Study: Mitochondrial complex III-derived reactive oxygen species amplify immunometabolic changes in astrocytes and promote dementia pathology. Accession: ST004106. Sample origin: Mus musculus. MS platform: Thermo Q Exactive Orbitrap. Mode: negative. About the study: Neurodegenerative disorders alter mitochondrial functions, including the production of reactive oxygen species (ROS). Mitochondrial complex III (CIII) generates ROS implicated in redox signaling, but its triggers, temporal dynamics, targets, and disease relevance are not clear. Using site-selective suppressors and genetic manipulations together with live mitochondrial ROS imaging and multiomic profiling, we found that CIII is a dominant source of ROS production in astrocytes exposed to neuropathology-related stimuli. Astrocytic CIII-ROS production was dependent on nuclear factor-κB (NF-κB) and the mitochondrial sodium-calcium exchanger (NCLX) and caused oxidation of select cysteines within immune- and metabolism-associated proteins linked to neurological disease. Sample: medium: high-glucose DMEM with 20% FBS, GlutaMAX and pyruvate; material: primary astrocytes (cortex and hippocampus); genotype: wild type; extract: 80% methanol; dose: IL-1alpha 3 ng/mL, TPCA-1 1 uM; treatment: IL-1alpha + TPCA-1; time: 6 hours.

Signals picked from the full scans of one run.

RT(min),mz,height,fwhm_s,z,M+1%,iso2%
1.75,695.312,4.8e4,13,-,-,-
1.75,915.597,3.6e4,11,-,-,-
1.77,864.575,2.8e5,14,1,53,-
1.77,764.519,2.7e5,17,-,-,-
1.77,844.606,2.5e5,16,1,45,-
1.77,165.041,1.8e5,31,-,-,-
1.77,772.528,1.6e5,16,1,55,-
1.77,747.517,1.2e5,13,-,-,-
1.77,703.552,1.1e5,11,1,48,-
1.77,842.550,9.7e4,16,1,69,-
1.77,421.226,9.6e4,14,-,-,-
1.77,894.622,9.6e4,16,1,58,-
1.77,868.569,7.6e4,12,1,57,-
1.77,852.611,5.8e4,12,-,-,-
1.77,854.589,4.7e4,16,-,-,-
1.77,824.581,4.6e4,22,1,65,-
1.77,871.623,3.4e4,16,-,-,-
1.77,96.291,3.0e4,10,-,-,-
1.77,93.401,2.7e4,10,-,-,-
1.77,830.591,2.7e4,7,-,-,-
1.79,774.543,1.1e5,22,1,54,-
1.79,804.576,9.0e4,16,-,-,-
1.79,890.591,8.8e4,12,1,58,-
1.79,794.545,7.3e4,28,1,67,-
1.79,821.571,7.1e4,20,-,-,-
1.79,465.289,6.3e4,18,-,-,-
1.79,223.028,6.2e4,28,-,-,-
1.79,792.540,5.1e4,19,-,-,-
1.79,852.575,4.9e4,12,-,-,-
1.79,742.539,4.9e4,31,-,-,-
1.79,816.533,4.6e4,12,-,-,-
1.79,862.558,3.7e4,13,1,78,-
1.79,916.604,3.4e4,8,-,-,-
1.79,337.205,3.3e4,11,-,-,-
1.79,888.571,3.2e4,11,-,-,-
1.81,748.528,4.0e5,19,1,47,-
1.81,816.576,2.9e5,14,1,52,-
1.81,722.513,2.4e5,20,1,43,-
1.81,746.513,1.5e5,17,-,-,-
1.81,738.508,1.3e5,20,1,48,-
1.81,388.155,1.3e5,14,1,28,-
1.81,313.078,1.2e5,17,1,27,-
1.81,846.621,1.1e5,20,1,47,-
1.81,339.199,8.9e4,12,-,-,-
1.81,307.195,8.3e4,12,-,-,-
1.81,814.561,7.1e4,14,-,-,-
1.81,343.170,6.7e4,13,-,-,-
1.81,467.265,5.5e4,12,-,-,-
1.81,858.521,5.0e4,18,-,-,-
1.81,778.565,4.8e4,25,-,-,-
1.81,850.596,4.2e4,16,-,-,-
1.81,832.512,4.0e4,10,-,-,-
1.81,896.637,3.9e4,12,-,-,-
1.81,826.559,3.8e4,12,-,-,-
1.81,832.606,3.1e4,14,-,-,-
1.83,766.540,3.7e5,25,1,50,-
1.83,834.529,1.9e5,17,1,57,-
1.83,836.544,1.8e5,20,1,50,-
1.83,762.505,1.8e5,13,1,52,-
1.83,810.529,1.7e5,20,1,50,-
1.83,883.534,1.6e5,16,1,62,-
1.83,325.184,1.6e5,16,1,26,-
1.83,333.280,1.3e5,16,-,-,-
1.83,293.179,1.0e5,13,-,-,-
1.83,287.142,9.4e4,16,2,37,-
1.83,843.592,7.0e4,14,-,-,-
1.83,786.529,5.0e4,22,-,-,-
1.83,793.547,4.5e4,11,-,-,-
1.83,764.549,4.1e4,19,-,-,-
1.83,90.958,4.0e4,8,-,-,-
1.83,700.528,3.9e4,16,-,-,-
1.83,474.221,3.0e4,11,-,-,-
1.83,329.047,2.9e4,13,-,-,-
1.85,792.577,2.7e5,24,1,50,16
1.85,838.560,2.4e5,18,1,54,-
1.85,750.543,1.8e5,22,1,46,19
1.85,788.545,1.6e5,24,-,-,-
1.85,765.524,1.5e5,17,-,-,-
1.85,820.567,1.1e5,17,-,-,-
1.85,812.542,8.0e4,16,1,45,-
1.85,250.145,6.9e4,19,-,-,-
1.85,760.514,6.7e4,19,-,-,-
1.85,808.513,4.9e4,17,-,-,-
1.85,826.594,4.3e4,11,-,-,-
1.85,805.580,4.2e4,12,-,-,-
1.85,381.231,3.8e4,7,-,-,-
1.85,726.544,3.8e4,17,-,-,-
1.85,323.125,3.1e4,10,-,-,-
1.85,219.175,2.4e4,6,-,-,-
1.87,309.280,1.8e5,14,1,21,-
1.87,857.517,9.0e4,18,-,-,-
1.87,716.523,8.6e4,19,1,36,-
1.87,776.558,8.6e4,18,1,51,-
1.87,280.135,7.4e4,17,-,-,-
1.87,205.160,6.4e4,17,-,-,-
1.87,724.521,3.7e4,11,-,-,-
1.87,393.228,3.7e4,17,-,-,-
1.87,747.565,3.1e4,7,-,-,-
1.87,82.030,2.8e4,8,-,-,-
1.89,311.168,2.4e5,13,1,18,-
1.89,761.581,2.3e5,22,1,44,-
1.89,239.060,2.2e5,25,-,-,-
1.89,307.264,2.1e5,17,1,26,-
1.89,141.019,9.9e4,22,-,-,-
1.89,272.119,9.1e4,13,-,-,-
1.89,311.295,8.0e4,20,-,-,-
1.89,341.269,7.7e4,17,-,-,-
1.89,354.247,7.6e4,14,-,-,-
1.89,411.239,7.3e4,17,-,-,-
1.89,266.119,6.1e4,13,-,-,-
1.89,297.280,5.5e4,19,-,-,-
1.89,467.304,4.6e4,16,-,-,-
1.89,334.283,4.1e4,10,-,-,-
1.89,388.253,4.0e4,14,-,-,-
1.89,241.056,4.0e4,12,-,-,-
1.89,142.025,3.8e4,321,-,-,-
1.89,547.261,3.5e4,14,-,-,-
1.89,787.596,3.0e4,12,-,-,-
1.89,70.818,2.4e4,10,-,-,-
1.91,473.218,9.5e4,18,-,-,-
1.91,339.209,7.5e4,13,-,-,-
1.91,759.565,7.2e4,17,1,42,-
1.91,319.264,6.9e4,16,-,-,-
1.91,295.093,6.0e4,10,-,-,-
1.91,293.143,5.9e4,10,-,-,-
1.91,445.199,5.1e4,16,-,-,-
1.91,309.109,4.1e4,12,-,-,-
1.91,321.174,3.3e4,8,-,-,-
1.91,744.552,3.3e4,5,-,-,-
1.91,317.225,3.3e4,8,-,-,-
1.91,404.150,3.2e4,11,-,-,-
1.93,301.217,2.7e5,14,1,21,22
1.93,274.124,9.5e4,17,2,28,-
1.93,789.611,6.7e4,29,1,52,-
1.93,317.250,2.8e4,12,-,-,-
1.95,277.217,2.1e5,14,1,20,-
1.95,211.134,1.9e5,11,-,-,-
1.95,295.264,1.1e5,14,-,-,-
1.95,458.239,8.4e4,19,-,-,-
1.95,789.548,7.2e4,24,-,-,-
1.95,768.549,5.8e4,18,-,-,-
1.95,223.134,5.2e4,16,-,-,-
1.95,447.215,4.9e4,17,-,-,-
1.95,291.233,4.7e4,12,-,-,-
1.95,239.067,4.7e4,13,-,-,-
1.95,363.209,3.7e4,10,-,-,-
1.97,307.145,2.1e5,12,1,20,-
1.97,259.111,1.9e5,13,-,-,-
1.97,297.153,9.7e4,13,-,-,-
1.97,294.065,6.4e4,10,-,-,-
1.97,327.253,5.1e4,14,-,-,-
1.97,763.559,4.1e4,10,-,-,-
1.97,112.922,3.8e4,13,-,-,-
1.97,293.249,3.7e4,12,-,-,-
1.97,321.243,3.3e4,5,-,-,-
1.97,299.222,2.9e4,10,-,-,-
1.99,122.025,3.8e5,199,-,-,-
1.99,291.209,3.0e4,5,-,-,-
1.99,120.020,2.9e4,8,-,-,-
1.99,301.238,2.6e4,7,-,-,-
2.01,251.201,2.7e5,13,1,16,-
2.01,447.134,8.5e4,17,-,-,-
2.01,279.161,8.3e4,20,-,-,-
2.01,353.048,8.2e4,16,-,-,-
2.01,337.236,3.8e4,7,-,-,-
2.01,199.134,2.7e4,13,-,-,-
2.01,213.015,2.4e4,10,-,-,-
2.03,249.186,2.3e5,13,1,16,-
2.03,295.069,8.2e4,11,-,-,-
2.03,281.143,5.7e4,8,-,-,-
2.03,281.124,5.4e4,22,-,-,-
2.03,293.212,4.9e4,13,-,-,-
2.03,871.689,2.9e4,19,-,-,-
2.03,399.220,2.8e4,7,-,-,-
2.05,299.259,2.1e5,16,1,24,-
2.05,195.139,1.3e5,16,-,-,-
2.05,319.228,9.0e4,13,-,-,-
2.05,295.227,7.5e4,18,-,-,-
2.05,375.158,5.1e4,13,-,-,-
2.05,351.220,4.1e4,23,-,-,-
2.05,154.062,3.5e4,44,-,-,-
2.05,283.228,3.4e4,15,-,-,-
2.05,327.145,2.9e4,10,-,-,-
2.05,744.553,2.8e4,7,-,-,-
2.05,349.186,2.5e4,7,-,-,-
2.07,269.212,3.2e5,16,1,18,-
2.07,311.223,7.2e4,16,-,-,-
2.07,235.170,4.3e4,12,-,-,-
2.07,566.382,4.1e4,22,-,-,-
2.07,255.124,3.9e4,17,-,-,-
2.09,277.181,1.8e5,13,1,25,-
2.09,225.186,1.7e5,13,-,-,-
2.09,277.144,1.3e5,11,-,-,-
2.09,173.025,9.1e4,9,-,-,-
2.09,215.038,5.7e4,9,-,-,-
2.09,225.062,4.8e4,15,-,-,-
2.09,296.044,4.4e4,13,-,-,-
2.09,247.170,2.8e4,8,-,-,-
2.11,213.186,3.3e5,13,1,13,-
2.11,602.346,8.5e4,22,1,44,-
